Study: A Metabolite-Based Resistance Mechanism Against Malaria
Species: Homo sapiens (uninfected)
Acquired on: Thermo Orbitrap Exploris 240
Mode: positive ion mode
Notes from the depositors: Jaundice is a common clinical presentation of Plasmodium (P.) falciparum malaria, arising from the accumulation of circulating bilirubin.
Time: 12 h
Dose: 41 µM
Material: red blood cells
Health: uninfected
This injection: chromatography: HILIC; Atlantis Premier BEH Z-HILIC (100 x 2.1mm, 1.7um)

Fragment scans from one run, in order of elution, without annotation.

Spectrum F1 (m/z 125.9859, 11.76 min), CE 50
40.9745 178
81.0331 142
108.0444 999
111.8719 145

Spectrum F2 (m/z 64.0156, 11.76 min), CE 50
40.7257 834
41.6329 895
43.0906 928
45.3550 999
47.0798 970
49.4439 780
50.9567 797
52.9698 819
55.9737 868
56.0697 962
58.0177 879
58.3663 828
58.5511 860
58.8371 892

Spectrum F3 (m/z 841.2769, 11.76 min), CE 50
416.0744 999

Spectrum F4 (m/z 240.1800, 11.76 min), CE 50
58.0650 999
91.6416 471
146.4907 435
185.9047 432
206.5629 425

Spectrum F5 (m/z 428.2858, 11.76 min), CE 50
70.0650 999
84.0807 292
124.0755 258
136.0622 380
272.9685 325
293.2666 266
428.2856 692

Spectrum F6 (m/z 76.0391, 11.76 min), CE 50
43.2937 972
58.0647 999
59.8419 901

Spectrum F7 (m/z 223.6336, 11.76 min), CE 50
70.0651 999
166.6572 426

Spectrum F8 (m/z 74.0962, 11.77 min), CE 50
46.0650 104
74.0964 999

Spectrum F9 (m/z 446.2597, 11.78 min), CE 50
70.0653 999
102.0169 250
179.1862 284
179.9689 269
301.8707 259
410.7046 226
419.0224 259
439.3981 287
443.2038 271

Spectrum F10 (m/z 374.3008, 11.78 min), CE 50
52.4840 863
57.7761 776
94.4645 999

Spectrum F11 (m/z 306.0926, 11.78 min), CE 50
66.9250 999
67.0308 997
84.0441 991
281.2231 901

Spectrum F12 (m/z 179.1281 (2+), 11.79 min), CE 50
58.0650 124
67.0541 263
70.0650 436
84.0806 999
85.0647 158
92.0780 251
147.6124 234
152.0705 318
169.0973 128
179.1283 304
183.1489 167
228.1703 363
229.1539 256
340.2234 127

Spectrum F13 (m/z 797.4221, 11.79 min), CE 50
84.0810 739
94.0281 639
110.0713 999
128.1695 596
284.8718 526

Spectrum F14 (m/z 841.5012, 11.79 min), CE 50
595.7016 999

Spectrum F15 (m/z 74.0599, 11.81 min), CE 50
46.0651 999
74.0599 71

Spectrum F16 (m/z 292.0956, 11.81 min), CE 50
72.9086 402
109.0760 999
115.9715 408
153.0664 592
168.1492 998

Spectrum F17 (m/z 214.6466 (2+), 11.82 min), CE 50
67.0544 285
70.0652 417
84.0808 999
90.0552 364
92.0787 166
110.0962 163
124.0759 194
147.6129 249
152.0711 298
214.6474 314
228.1705 407
294.2163 535
322.2127 146
357.2487 336

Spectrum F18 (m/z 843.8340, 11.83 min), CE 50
110.0717 999
572.1660 795
645.5327 785
661.6150 759
793.3817 840

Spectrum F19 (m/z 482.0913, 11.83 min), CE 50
55.0818 787
94.8714 939
137.0460 999
359.7004 801

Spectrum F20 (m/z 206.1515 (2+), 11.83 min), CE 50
58.0650 313
60.0807 85
70.0651 171
84.0807 346
98.0962 21
128.1067 34
138.0911 31
143.1543 15
183.1497 33
184.1569 56
195.1494 18
206.1518 999
240.1703 15
241.1545 113

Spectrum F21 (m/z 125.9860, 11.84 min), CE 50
44.7376 142
62.1527 136
80.0497 205
108.0441 999

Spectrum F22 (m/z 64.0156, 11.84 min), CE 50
40.4533 897
43.7379 999
47.2905 952
49.2591 855
60.3131 891

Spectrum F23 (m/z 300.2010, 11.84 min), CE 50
59.3333 879
74.5825 999
85.1069 823
101.4184 814
141.0107 995

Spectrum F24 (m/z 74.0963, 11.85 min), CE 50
46.0650 103
74.0963 999

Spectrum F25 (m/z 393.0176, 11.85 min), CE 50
68.9890 489
124.9379 505
140.9471 462
142.9480 679
157.9647 442
181.0098 939
235.2737 519
256.9799 525
322.2530 999

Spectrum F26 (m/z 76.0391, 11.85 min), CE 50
40.3417 669
40.9740 783
47.5173 632
50.2969 718
76.0396 999

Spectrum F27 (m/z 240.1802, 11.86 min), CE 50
63.0480 952
121.1334 979
229.7140 999

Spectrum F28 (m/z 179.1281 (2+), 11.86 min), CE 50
58.0650 98
60.0806 114
67.0542 231
70.0651 424
84.0807 999
85.0648 156
92.0780 235
147.6124 229
152.0705 324
179.1286 330
183.1489 157
228.1705 362
229.1538 275
340.2237 136

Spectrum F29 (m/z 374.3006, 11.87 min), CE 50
60.6928 995
138.8513 999
166.2270 983

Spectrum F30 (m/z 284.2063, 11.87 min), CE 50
102.7955 915
104.4132 999
106.2001 967
254.6105 978

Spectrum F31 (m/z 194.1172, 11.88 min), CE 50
58.0652 303
107.0493 300
135.0438 999
136.9023 71
194.1173 568

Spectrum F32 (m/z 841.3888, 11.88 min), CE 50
642.0009 934
809.8000 999

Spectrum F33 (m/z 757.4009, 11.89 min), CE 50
84.0806 999
95.0177 594
172.9919 656
265.7595 602

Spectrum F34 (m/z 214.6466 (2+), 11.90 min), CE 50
58.0650 207
60.0808 225
67.0541 273
70.0651 570
84.0807 999
90.0551 372
124.0752 240
147.6133 377
152.0705 495
183.1500 256
214.6469 370
228.1705 678
294.2181 704
357.2495 427

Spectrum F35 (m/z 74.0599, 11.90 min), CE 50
46.0650 999
74.0599 46

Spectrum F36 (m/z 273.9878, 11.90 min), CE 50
68.7447 999
127.4653 891

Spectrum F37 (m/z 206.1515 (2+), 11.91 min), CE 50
58.0650 329
59.0728 33
60.0807 117
69.0334 21
70.0650 206
84.0807 364
98.0963 21
128.1070 27
138.0911 49
183.1488 49
184.1573 62
206.1517 999
240.1699 21
241.1541 128

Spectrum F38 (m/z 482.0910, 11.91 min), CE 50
86.9130 512
137.0456 999
337.7492 450

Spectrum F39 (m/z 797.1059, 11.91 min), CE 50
797.1733 813
941.4649 999
1098.5234 784
1583.2086 966
1943.2942 763
3623.4067 844

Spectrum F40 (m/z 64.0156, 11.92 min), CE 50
41.0529 934
52.1594 999
56.7742 907

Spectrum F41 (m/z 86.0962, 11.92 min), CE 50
43.6232 176
44.0495 378
44.6591 161
51.6682 170
51.6762 187
64.6341 196
86.0964 999

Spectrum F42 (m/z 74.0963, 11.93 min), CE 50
46.0651 115
74.0964 999

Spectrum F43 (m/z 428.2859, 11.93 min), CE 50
70.0652 999
136.0616 451
248.1839 311
264.1023 323
272.9702 745
304.0847 326
428.2863 846

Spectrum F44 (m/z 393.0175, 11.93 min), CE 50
124.9371 360
142.9483 826
181.0104 999
190.8510 264
256.1129 341
256.9816 462
322.2524 823
381.9936 305

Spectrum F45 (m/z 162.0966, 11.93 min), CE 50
75.0921 64
87.0740 91
98.0615 77
115.0880 999
116.0700 64
162.0976 157

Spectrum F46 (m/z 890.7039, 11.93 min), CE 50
411.5851 810
419.2738 954
489.1458 774
556.2317 995
575.8839 999
593.8315 885
643.2952 837
662.7148 790
718.1653 817
727.7144 848
755.8977 869
780.8801 871
816.7658 924
888.7916 962

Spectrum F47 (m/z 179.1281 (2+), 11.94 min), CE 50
58.0652 113
67.0542 243
70.0651 444
84.0806 999
85.0646 226
92.0781 215
124.0755 121
147.6128 205
152.0708 268
179.1281 280
183.1491 119
228.1702 434
229.1544 289
340.2230 103

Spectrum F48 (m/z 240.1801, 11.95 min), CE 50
61.9832 982
62.3660 879
104.7614 999
123.0934 846
210.3897 928

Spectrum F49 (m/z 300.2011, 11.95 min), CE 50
56.2686 867
60.7608 821
94.6384 744
94.9537 999
130.6895 980
158.3492 852
278.9165 859

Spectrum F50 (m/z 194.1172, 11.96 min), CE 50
58.0650 309
107.0494 230
135.0440 999
194.1176 613

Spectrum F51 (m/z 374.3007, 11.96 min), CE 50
55.6518 999
62.0101 854
194.7771 908

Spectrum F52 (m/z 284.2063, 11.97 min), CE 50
57.0429 835
69.3378 863
91.3389 785
155.8909 999

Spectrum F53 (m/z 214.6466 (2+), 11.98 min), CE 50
61.5380 568
70.0651 883
74.6715 582
82.8464 583
84.0806 999
237.6012 712
301.1659 638
301.2140 642
321.4737 679
327.0366 565
357.2458 790

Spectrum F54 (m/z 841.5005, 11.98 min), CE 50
721.2043 999

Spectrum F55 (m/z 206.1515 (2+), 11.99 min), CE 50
58.0650 395
60.0807 106
63.5258 19
67.0538 27
70.0650 213
84.0806 390
128.1066 27
130.0862 22
138.0910 56
144.1368 20
183.1488 28
184.1567 59
206.1517 999
241.1543 115

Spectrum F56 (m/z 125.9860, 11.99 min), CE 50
42.5425 149
52.1272 144
56.1688 138
76.7783 146
97.3062 145
108.0444 999

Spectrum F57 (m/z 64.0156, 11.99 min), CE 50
50.9583 926
52.1292 999

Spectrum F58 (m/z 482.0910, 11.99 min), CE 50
51.3917 920
88.1685 767
89.0599 999
108.2620 833
121.7612 942
162.4242 872
198.9075 810

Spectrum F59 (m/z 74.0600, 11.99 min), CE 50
46.0650 999
74.0602 82

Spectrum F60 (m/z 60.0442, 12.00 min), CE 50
42.0338 25
43.0178 377
44.0164 9
60.0443 999

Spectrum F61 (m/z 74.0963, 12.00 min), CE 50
46.0651 102
74.0964 999

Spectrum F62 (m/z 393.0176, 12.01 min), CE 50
95.1246 477
97.9205 530
142.9482 972
159.0277 704
181.0103 711
256.9809 638
301.8600 518
322.2534 999
373.6621 468

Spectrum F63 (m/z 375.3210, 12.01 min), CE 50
81.0370 841
82.0718 805
89.2708 883
94.5124 844
101.1626 802
137.7862 829
149.8545 772
218.6866 999

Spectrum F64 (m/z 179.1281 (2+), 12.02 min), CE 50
50.7013 170
67.0542 248
70.0655 429
84.0807 999
85.0648 260
92.0785 341
95.8341 159
96.0812 157
147.6133 302
152.0713 253
179.1290 373
228.1707 396
229.1561 194
278.6835 176

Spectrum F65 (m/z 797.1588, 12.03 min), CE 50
405.4261 882
414.1569 868
428.5358 823
473.8347 806
502.1890 840
526.8026 798
594.1171 868
608.7258 802
635.8560 842
636.5504 954
681.6886 925
689.6154 791
737.9412 970
778.5517 999

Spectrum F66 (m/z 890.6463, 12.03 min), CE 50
882.3281 999

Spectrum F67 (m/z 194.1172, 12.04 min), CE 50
58.0652 291
107.0494 255
135.0440 999
194.1169 609

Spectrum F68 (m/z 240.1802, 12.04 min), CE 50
57.8693 999
63.3881 844
86.4076 906
133.1741 956
166.0295 882

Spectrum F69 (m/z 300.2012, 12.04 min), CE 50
51.3298 470
52.3416 476
62.4063 433
89.0601 999
122.5700 514
144.9074 542
194.2336 531

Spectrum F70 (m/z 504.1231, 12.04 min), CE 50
88.0910 231
110.0714 999
137.0462 550
147.0589 216
156.0771 899
268.9062 246
492.4156 240

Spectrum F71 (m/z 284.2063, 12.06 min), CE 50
59.3148 877
65.7575 900
67.3295 869
68.4895 877
79.1200 822
95.4243 987
118.9862 805
119.4766 813
192.4381 999
252.3472 907

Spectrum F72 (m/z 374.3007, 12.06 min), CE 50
132.8319 821
180.8726 999
243.7315 879
317.7224 852

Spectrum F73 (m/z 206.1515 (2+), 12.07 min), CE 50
58.0650 370
60.0807 105
70.0650 173
77.2243 24
84.0807 369
138.0914 44
144.1388 35
145.1067 25
183.1490 40
184.1566 63
195.1494 27
206.1520 999
240.2088 26
241.1552 141

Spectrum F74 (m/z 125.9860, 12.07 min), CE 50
80.0496 142
84.9597 179
108.0445 999

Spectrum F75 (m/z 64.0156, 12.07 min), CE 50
41.7004 820
42.0629 894
42.9020 926
43.2748 887
43.9418 846
44.7082 896
44.9192 999
48.3671 838
49.5098 897
53.2742 825
53.3207 828
54.7964 927
56.0033 927
56.3902 897

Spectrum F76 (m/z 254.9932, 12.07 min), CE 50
155.9984 999
164.9981 843
179.0131 712
183.0090 801
206.0235 577
220.7619 424

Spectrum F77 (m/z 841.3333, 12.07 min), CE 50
411.9082 789
429.4799 764
436.6729 807
447.9921 819
455.0331 864
491.9023 823
505.6974 999
579.0741 800
597.4828 919
627.6080 766
665.0552 901
717.0844 788
738.4197 852
817.9899 883

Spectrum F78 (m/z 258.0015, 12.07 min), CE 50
53.4492 530
62.1855 472
157.0862 457
162.8353 530
168.0060 999

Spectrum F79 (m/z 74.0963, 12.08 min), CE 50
46.0651 106
74.0964 999

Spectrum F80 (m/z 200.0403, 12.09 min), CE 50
44.9283 363
64.2435 373
80.8428 330
99.2341 320
102.7437 352
200.0407 999

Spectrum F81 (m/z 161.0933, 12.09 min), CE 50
59.9644 152
114.0848 999
115.0881 257
161.0931 180

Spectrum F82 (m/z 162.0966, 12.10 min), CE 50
86.0659 37
87.0736 113
98.0612 75
100.0773 72
115.0879 999
162.0967 167

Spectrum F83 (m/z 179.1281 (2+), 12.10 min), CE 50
53.7369 328
70.0651 464
84.0808 999
115.1670 360
122.1804 294
152.0696 338
228.1719 340
244.0471 344
298.2449 352
315.0607 328

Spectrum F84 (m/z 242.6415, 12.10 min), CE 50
58.0651 777
79.9309 276
84.0808 999
88.0393 838
240.1715 712

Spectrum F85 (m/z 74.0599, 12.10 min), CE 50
46.0650 999
74.0602 94

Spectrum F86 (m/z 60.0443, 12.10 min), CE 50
41.4930 10
42.0338 32
43.0178 372
46.3932 10
60.0443 999

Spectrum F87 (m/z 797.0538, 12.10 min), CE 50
411.5270 802
451.3459 913
452.7283 829
477.2881 788
539.2092 830
590.8279 879
605.0574 781
610.7752 841
624.2223 792
650.2061 999
664.3627 843
687.3686 815
761.0500 959
783.5928 880

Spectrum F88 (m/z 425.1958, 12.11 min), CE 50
55.3568 631
73.8674 695
111.6892 533
118.2186 638
132.7778 692
144.8587 685
197.0643 789
278.1434 999

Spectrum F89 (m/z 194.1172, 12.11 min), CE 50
58.0652 309
76.0407 57
107.0493 234
135.0441 999
194.1176 526

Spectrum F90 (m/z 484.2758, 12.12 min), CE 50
58.0652 820
84.0808 943
94.0182 285
484.2781 999

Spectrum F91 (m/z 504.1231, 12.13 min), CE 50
110.0714 999
137.0451 498
156.0770 750
413.1349 311
